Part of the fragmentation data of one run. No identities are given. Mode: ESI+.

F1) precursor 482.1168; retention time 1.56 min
mz,Abundance
87.0450,7
115.0390,12
133.0485,11
169.0527,8
237.0258,5
317.0853,100
318.0874,10
333.0550,5

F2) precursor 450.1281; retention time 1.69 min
mz,Abundance
137.0600,100
138.0643,8
176.0332,11
177.0067,7
207.0248,4
219.0202,6
235.0588,4
253.0656,4
317.0868,11

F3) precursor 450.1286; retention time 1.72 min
mz,Abundance
121.0293,23
137.0603,100
138.0634,8
177.0087,5
201.0081,5
219.0158,8
283.0770,7
317.0846,9
397.0745,4

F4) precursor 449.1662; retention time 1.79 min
mz,Abundance
121.0279,100
122.0311,12
137.0595,6
139.0393,30
140.0424,5
265.0678,18
283.0833,16

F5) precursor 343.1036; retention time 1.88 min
mz,Abundance
105.0374,3
135.0430,14
136.0463,3
145.0279,9
162.9953,2
163.0390,100
163.0791,3
164.0421,11
165.0431,2
307.0803,2

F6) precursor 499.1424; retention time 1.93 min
mz,Abundance
163.0395,11
317.0866,13
497.1370,8
499.1431,100

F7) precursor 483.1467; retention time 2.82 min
mz,Abundance
169.1224,4
189.0540,5
317.0889,16
483.1451,100

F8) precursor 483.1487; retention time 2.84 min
mz,Abundance
159.0030,3
163.0402,8
189.0543,5
317.0850,10
483.1482,100

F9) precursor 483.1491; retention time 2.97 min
mz,Abundance
147.0429,6
163.0413,5
317.0840,49
327.0773,4
425.1378,5
441.1044,5
481.1323,37
483.1494,100

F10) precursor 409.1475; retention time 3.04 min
mz,Abundance
163.0375,4
203.0541,10
249.1132,4
409.1473,100

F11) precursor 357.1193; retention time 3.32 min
mz,Abundance
117.0338,9
135.0448,12
138.0538,17
139.0382,8
145.0279,64
149.0587,9
163.0402,38
177.0549,100
178.0571,14
355.1731,5

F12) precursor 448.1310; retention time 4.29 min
mz,Abundance
147.0441,29
163.0383,10
177.0535,18
185.0471,12
269.0332,9
271.0608,100
272.0638,19
287.0484,19
369.0840,10
419.1093,10

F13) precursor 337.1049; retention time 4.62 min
mz,Abundance
117.0357,11
145.0296,58
147.0413,5
149.0608,11
163.0402,13
165.0184,14
177.0553,100
178.0541,9

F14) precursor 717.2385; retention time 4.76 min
mz,Abundance
163.0388,42
164.0438,5
171.0646,7
177.0560,19
181.0486,7
223.0583,4
313.0769,6
323.0537,11
529.1685,6
717.2373,100

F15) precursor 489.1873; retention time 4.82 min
mz,Abundance
122.0594,5
148.0777,13
163.0386,7
172.0391,23
190.0515,31
204.0660,33
218.0816,100
219.0853,15
339.1317,4
353.1508,11

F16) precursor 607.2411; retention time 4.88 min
mz,Abundance
145.0303,6
163.0361,6
177.0545,100
178.0561,10
181.0527,7
213.0170,15
231.0337,6
321.0963,11
339.1085,5
567.3148,5

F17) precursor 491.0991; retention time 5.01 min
mz,Abundance
135.0448,15
145.0296,14
163.0388,100
164.0427,16
200.9877,6
218.9974,17
237.0074,48
255.0173,40
371.0426,11
389.0587,9

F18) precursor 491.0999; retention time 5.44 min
mz,Abundance
254.0590,11
282.0533,16
283.0535,8
300.0652,13
315.0860,100
316.0931,15
328.0405,5
389.0533,22
407.0665,35
408.0693,9

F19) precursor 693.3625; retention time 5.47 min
mz,Abundance
243.1380,15
273.1130,17
283.1698,79
284.1737,22
285.1843,10
291.1266,7
301.1815,20
329.1743,16
347.1867,100
348.1895,20

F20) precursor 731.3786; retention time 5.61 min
mz,Abundance
339.1938,4
365.1362,3
367.1552,3
369.1684,100
370.1714,25
371.1748,4
383.1809,5
385.1989,80
386.2031,17
387.1820,6

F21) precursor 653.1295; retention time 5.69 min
mz,Abundance
163.0374,30
294.0522,27
295.0597,16
311.0522,30
312.0630,100
313.0659,20
337.1048,66
491.1011,41
492.1019,71
493.1108,25

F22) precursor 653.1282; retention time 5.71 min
mz,Abundance
215.1086,18
259.0997,17
267.1750,30
273.1851,56
283.1697,33
285.1868,15
301.1800,83
312.0620,23
329.1746,100
492.1091,14

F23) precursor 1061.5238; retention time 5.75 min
mz,Abundance
367.1516,5
369.1678,100
370.1711,21
371.1739,3
387.1783,13
388.1811,3
715.3459,6
716.3491,3

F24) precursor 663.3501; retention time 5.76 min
mz,Abundance
317.1726,100
318.1764,21
319.1794,3
367.1525,4
369.1675,47
370.1705,11
387.1776,5

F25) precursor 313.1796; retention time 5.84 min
mz,Abundance
105.0342,8
143.0510,4
149.0613,30
168.0053,13
215.1058,13
229.1216,8
254.0552,13
282.0519,12
300.0633,100
301.0640,13

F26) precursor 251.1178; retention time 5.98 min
mz,Abundance
160.0480,32
161.0539,20
168.0593,18
172.0643,29
181.0709,100
189.0821,47
190.0763,45
196.0943,42
200.0903,35
205.1255,27

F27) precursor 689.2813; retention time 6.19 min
mz,Abundance
163.0384,3
556.1930,2
657.2604,10
658.2598,21
659.2716,9
660.2600,6
661.2702,3
671.2729,10
672.2740,7
689.2822,100

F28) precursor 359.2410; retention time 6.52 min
mz,Abundance
177.0915,3
203.0726,3
241.1246,7
245.1174,18
272.1483,4
273.1472,4
283.1700,9
301.1811,5
315.1952,11
359.2410,100

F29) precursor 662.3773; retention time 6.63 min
mz,Abundance
215.1068,5
243.1383,5
267.1747,12
285.1854,92
286.1889,18
289.1437,4
303.1958,18
313.1805,3
331.1910,100
332.1941,22

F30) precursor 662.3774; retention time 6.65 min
mz,Abundance
215.1069,5
243.1384,5
267.1746,12
285.1853,90
286.1888,17
289.1437,4
303.1958,17
313.1802,3
331.1909,100
332.1941,21

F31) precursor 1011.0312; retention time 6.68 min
mz,Abundance
353.1729,100
354.1761,17
371.1832,17
492.2527,12
492.7544,8
515.2555,12
515.7572,8
680.3464,9
680.8478,8
683.3552,10

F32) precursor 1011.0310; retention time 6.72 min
mz,Abundance
353.1728,100
354.1756,18
371.1833,18
372.1869,3
492.2523,5
492.7539,3
515.2556,5
680.3475,3
680.8478,3
683.3547,9

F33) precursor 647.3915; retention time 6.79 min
mz,Abundance
299.1985,13
317.2083,100
318.2124,18
331.1909,3
337.1069,2
353.1722,13
354.1777,2
371.1886,2

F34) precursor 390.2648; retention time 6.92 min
mz,Abundance
205.1215,27
229.1257,10
245.1533,16
257.1538,30
267.1703,17
285.1864,15
299.2024,100
300.2046,20
345.2083,21
353.1742,18

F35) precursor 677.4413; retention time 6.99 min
mz,Abundance
109.1007,33
251.1300,17
273.1854,24
283.1671,18
301.1807,51
329.2099,26
331.1911,18
337.1051,21
375.2162,100
376.2179,33

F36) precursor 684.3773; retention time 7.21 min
mz,Abundance
205.1224,2
287.2009,9
309.1820,9
337.1047,5
337.1773,6
353.1731,12
355.1883,100
356.1916,15
373.1989,5
472.2735,3

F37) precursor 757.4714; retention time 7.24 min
mz,Abundance
133.0850,1
205.1231,1
242.2825,1
287.2025,2
315.1906,1
415.2135,1
627.3150,2
754.5278,1
757.4705,100

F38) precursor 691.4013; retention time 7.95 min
mz,Abundance
413.1772,14
519.2891,11
520.2881,4
691.4037,100

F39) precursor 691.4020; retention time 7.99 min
mz,Abundance
413.1813,12
414.1786,5
467.3669,5
519.3032,6
691.4035,100

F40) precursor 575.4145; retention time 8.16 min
mz,Abundance
575.4144,100

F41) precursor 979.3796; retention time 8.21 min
mz,Abundance
522.6011,7
619.2863,17
620.2945,8
757.3160,8
771.3350,6
799.3307,10
800.3391,8
817.3438,23
818.3416,10
979.3796,100

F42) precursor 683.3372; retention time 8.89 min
mz,Abundance
563.3315,10
567.2614,8
591.3268,28
592.3310,13
593.3448,9
595.2899,9
636.3347,28
637.3342,100
638.3427,48
639.3375,9

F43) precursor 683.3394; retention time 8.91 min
mz,Abundance
563.3361,8
567.2707,9
591.3278,28
592.3379,12
593.3445,13
595.2846,8
609.3380,8
636.3431,16
637.3347,100
638.3387,40

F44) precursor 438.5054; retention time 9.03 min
mz,Abundance
173.1357,5
438.5036,100

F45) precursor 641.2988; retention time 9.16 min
mz,Abundance
555.3006,14
578.2753,9
597.3063,14
598.2791,24
599.2862,100
600.2902,42
601.2888,11
638.2970,35
639.2988,12
641.2978,39

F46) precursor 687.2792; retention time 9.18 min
mz,Abundance
541.1905,5
542.1862,3
555.2079,3
556.2105,8
557.2074,4
655.2478,6
656.2554,11
657.2656,7
658.2793,4
687.2792,100

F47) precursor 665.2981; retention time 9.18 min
mz,Abundance
487.2125,11
573.2505,100
574.2507,40
575.2582,17
601.2446,31
602.2462,9
633.2700,81
634.2755,40
635.2725,7
665.2976,12

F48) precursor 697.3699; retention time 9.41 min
mz,Abundance
148.9961,64
351.1542,39
369.1725,48
369.2048,100
541.1813,36
556.2092,44
575.4982,47
656.2615,75
657.2665,59
697.3759,84

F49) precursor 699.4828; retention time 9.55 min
mz,Abundance
148.9963,20
551.4963,8
564.2734,10
571.4714,11
573.4868,12
575.5061,16
576.5093,10
577.5172,19
599.5007,9
699.4781,100

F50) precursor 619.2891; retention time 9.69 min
mz,Abundance
459.2185,4
460.2259,6
461.2335,7
533.2549,6
561.2868,100
562.2896,35
563.2937,5
575.2659,4
593.2784,15
594.2807,5

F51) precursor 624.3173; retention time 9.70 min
mz,Abundance
461.2336,2
561.2875,25
562.2904,11
563.2936,2
593.2781,4
621.3086,100
622.0274,4
622.3116,54

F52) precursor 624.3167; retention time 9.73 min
mz,Abundance
561.2870,22
562.2903,10
563.2931,2
593.2783,4
621.3080,100
622.0289,20
622.3113,49

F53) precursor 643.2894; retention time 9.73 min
mz,Abundance
149.0048,2
519.4059,3
539.2369,3
617.9060,2
640.4075,12
640.9111,8
641.4119,3
643.2902,100

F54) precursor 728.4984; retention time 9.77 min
mz,Abundance
148.9977,18
337.1044,47
337.2722,9
577.5165,9
599.4984,13
601.5314,9
603.5329,68
604.5312,21
725.5122,12
728.4976,100

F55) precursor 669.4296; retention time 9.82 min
mz,Abundance
337.1005,5
573.4802,5
575.4968,8
646.4323,7
646.9240,6
667.3982,11
669.4277,100

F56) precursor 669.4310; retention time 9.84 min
mz,Abundance
337.1065,6
575.5134,5
646.4320,10
646.9278,5
667.3998,19
669.4277,100

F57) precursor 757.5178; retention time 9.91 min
mz,Abundance
183.0398,6
184.0744,23
261.2249,5
337.2755,6
629.5562,33
630.5552,13
631.5648,23
632.5660,8
755.4533,12
757.5193,100

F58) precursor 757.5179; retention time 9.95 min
mz,Abundance
183.0444,4
184.0724,16
369.3344,4
370.3462,3
629.5505,25
630.5508,8
631.5650,13
632.5704,6
755.4438,7
757.5176,100

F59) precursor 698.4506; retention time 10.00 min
mz,Abundance
148.9981,44
551.5043,16
552.5044,8
571.4660,13
573.4843,20
575.5045,22
577.5159,11
597.4824,10
675.4484,7
698.4492,100

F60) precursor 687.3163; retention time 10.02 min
mz,Abundance
527.2082,7
542.2252,9
641.2697,5
642.2766,20
643.2947,9
644.2869,4
687.3118,100

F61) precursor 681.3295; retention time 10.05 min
mz,Abundance
503.2395,12
549.2869,26
550.2919,16
552.5057,8
593.2762,100
594.2797,46
595.2836,10
635.2830,24
636.2883,14
681.3287,59

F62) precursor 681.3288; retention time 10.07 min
mz,Abundance
365.1342,9
503.2420,13
549.2831,21
550.2911,14
552.5095,20
593.2780,100
594.2794,41
622.3156,9
635.2839,18
681.3281,81

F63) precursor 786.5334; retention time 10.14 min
mz,Abundance
157.1043,2
184.0714,2
337.1667,3
389.2459,2
505.3390,3
601.5121,2
602.5395,2
603.5349,3
604.5387,4
786.5397,100

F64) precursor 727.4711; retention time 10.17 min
mz,Abundance
148.9986,12
263.2437,6
341.3117,6
599.5015,28
600.5041,11
603.5372,56
604.5375,23
622.0271,12
725.5088,13
727.4716,100

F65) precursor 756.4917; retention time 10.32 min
mz,Abundance
184.0763,3
313.2754,4
335.2551,7
369.3362,5
629.5475,14
630.5510,12
631.5656,19
632.5693,8
733.4978,8
756.4911,100

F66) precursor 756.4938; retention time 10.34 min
mz,Abundance
183.0386,6
184.0765,8
337.1678,5
369.3473,5
629.5498,30
630.5521,13
631.5673,18
632.5677,15
733.4978,7
756.4895,100

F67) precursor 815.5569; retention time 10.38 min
mz,Abundance
184.0736,8
337.1111,2
621.4142,2
629.5497,4
631.5684,9
632.5826,5
815.5606,100

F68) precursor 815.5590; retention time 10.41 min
mz,Abundance
184.0725,14
337.1680,4
629.5500,9
631.5688,21
632.5667,6
688.6295,5
815.5602,100

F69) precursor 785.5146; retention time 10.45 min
mz,Abundance
87.0427,2
277.1789,2
339.1584,2
533.3300,2
603.5369,3
649.4106,4
707.4619,2
762.5145,3
763.5023,3
785.5123,100

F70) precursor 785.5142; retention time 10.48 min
mz,Abundance
184.0709,5
417.2470,4
475.2892,2
533.3415,2
599.5131,3
603.5396,2
762.5071,4
785.5126,100

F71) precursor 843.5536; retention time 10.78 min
mz,Abundance
87.0444,4
417.2501,3
533.3344,3
591.3760,4
649.4130,3
707.4559,4
765.5038,2
820.5591,2
823.5289,3
843.5550,100

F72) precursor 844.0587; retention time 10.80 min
mz,Abundance
417.2439,3
475.2902,2
533.3304,3
591.3705,2
649.4111,3
707.4521,4
821.0443,4
841.0788,2
841.5289,2
844.0541,100

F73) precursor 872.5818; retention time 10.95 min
mz,Abundance
157.1252,2
200.1216,3
229.1419,3
417.2463,3
533.3340,2
591.3734,3
649.4093,4
707.4538,3
870.6017,3
872.5758,100

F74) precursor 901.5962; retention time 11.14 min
mz,Abundance
200.1255,2
417.2444,2
533.3281,2
591.3610,2
649.4123,2
707.4550,4
765.5052,2
823.5475,2
899.1118,2
901.5981,100

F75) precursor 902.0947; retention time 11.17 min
mz,Abundance
200.1189,3
229.1424,2
475.2847,5
533.3314,5
649.4081,2
707.4557,2
902.1004,100

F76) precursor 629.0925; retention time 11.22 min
mz,Abundance
467.3095,3
629.0931,100

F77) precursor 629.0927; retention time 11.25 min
mz,Abundance
447.2975,4
629.0909,100

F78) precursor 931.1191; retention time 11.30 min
mz,Abundance
87.0439,3
99.0820,3
157.1233,5
533.3270,3
591.3682,5
649.4140,3
908.1195,3
928.6437,3
929.1405,4
931.1204,100

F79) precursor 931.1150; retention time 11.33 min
mz,Abundance
229.1428,2
475.2988,2
533.3267,2
591.3759,2
649.4079,2
765.5033,2
823.5338,3
928.6714,2
929.1420,2
931.1213,100

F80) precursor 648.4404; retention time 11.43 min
mz,Abundance
337.1055,29
351.2247,5
563.3661,4
648.4431,100

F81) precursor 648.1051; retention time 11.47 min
mz,Abundance
186.1239,3
337.1053,12
505.3335,3
632.0851,3
632.4143,4
648.1058,100

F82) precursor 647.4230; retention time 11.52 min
mz,Abundance
175.1317,4
337.1041,20
389.2497,6
467.3123,6
467.8178,5
505.3304,7
533.3400,7
621.4210,6
632.0919,9
647.4236,100

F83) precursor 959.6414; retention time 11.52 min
mz,Abundance
417.2446,3
649.3931,2
765.5020,2
957.1802,2
957.6629,3
959.6387,100

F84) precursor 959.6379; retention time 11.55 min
mz,Abundance
200.1243,4
417.2448,4
475.2844,4
649.4169,5
707.4540,6
765.4767,4
957.1621,5
959.6395,100

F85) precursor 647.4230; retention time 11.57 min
mz,Abundance
337.1038,50
632.0834,12
632.4310,9
632.7657,9
647.4239,100

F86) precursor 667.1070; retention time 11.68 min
mz,Abundance
651.7603,8
652.1082,6
667.1070,100

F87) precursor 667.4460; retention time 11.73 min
mz,Abundance
409.2642,2
651.4288,4
651.7688,5
652.0735,2
652.4330,3
665.4528,2
665.5376,2
667.4496,100

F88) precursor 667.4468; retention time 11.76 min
mz,Abundance
87.0451,2
409.2775,2
447.2917,3
481.3060,3
591.3745,2
651.4281,4
651.7682,3
652.1033,3
667.4501,100

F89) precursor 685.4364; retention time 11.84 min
mz,Abundance
685.4367,100

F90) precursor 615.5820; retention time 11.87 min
mz,Abundance
615.4890,5
615.5792,100

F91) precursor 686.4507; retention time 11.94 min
mz,Abundance
394.2430,4
417.2595,3
475.2899,3
559.5225,3
667.7794,3
670.7779,5
671.1286,5
671.4534,5
671.7770,3
686.4493,100

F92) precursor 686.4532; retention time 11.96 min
mz,Abundance
452.2852,4
559.5198,4
670.7810,6
671.1233,5
686.4510,100

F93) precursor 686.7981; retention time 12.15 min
mz,Abundance
685.3853,3
685.4383,15
686.0433,4
686.1130,15
686.4488,18
686.8002,87
687.1358,100

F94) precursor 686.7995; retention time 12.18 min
mz,Abundance
467.8019,6
671.1112,6
683.4361,6
686.7981,100

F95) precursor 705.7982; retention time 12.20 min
mz,Abundance
423.2609,6
690.1339,5
690.4645,10
690.7930,7
705.7971,100

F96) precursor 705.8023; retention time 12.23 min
mz,Abundance
423.2616,3
452.2904,4
690.1252,5
690.7963,8
691.1392,7
705.8007,100

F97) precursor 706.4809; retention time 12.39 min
mz,Abundance
705.4659,16
705.8007,17
706.0374,5
706.1468,88
706.4822,100
706.6893,4
706.8120,51

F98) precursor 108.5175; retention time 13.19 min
mz,Abundance
57.9371,70
87.0050,35
88.0062,30
90.9462,44
96.0092,25
97.0109,92
99.9476,100
101.9479,43
106.0149,57

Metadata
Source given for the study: food metagenome
MS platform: maXis
Material: sage
Setting: food
Extract: ethanol
Method: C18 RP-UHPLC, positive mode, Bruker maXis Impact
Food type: Sage
Study: GFOP - Food subset - Ion Identity Networking
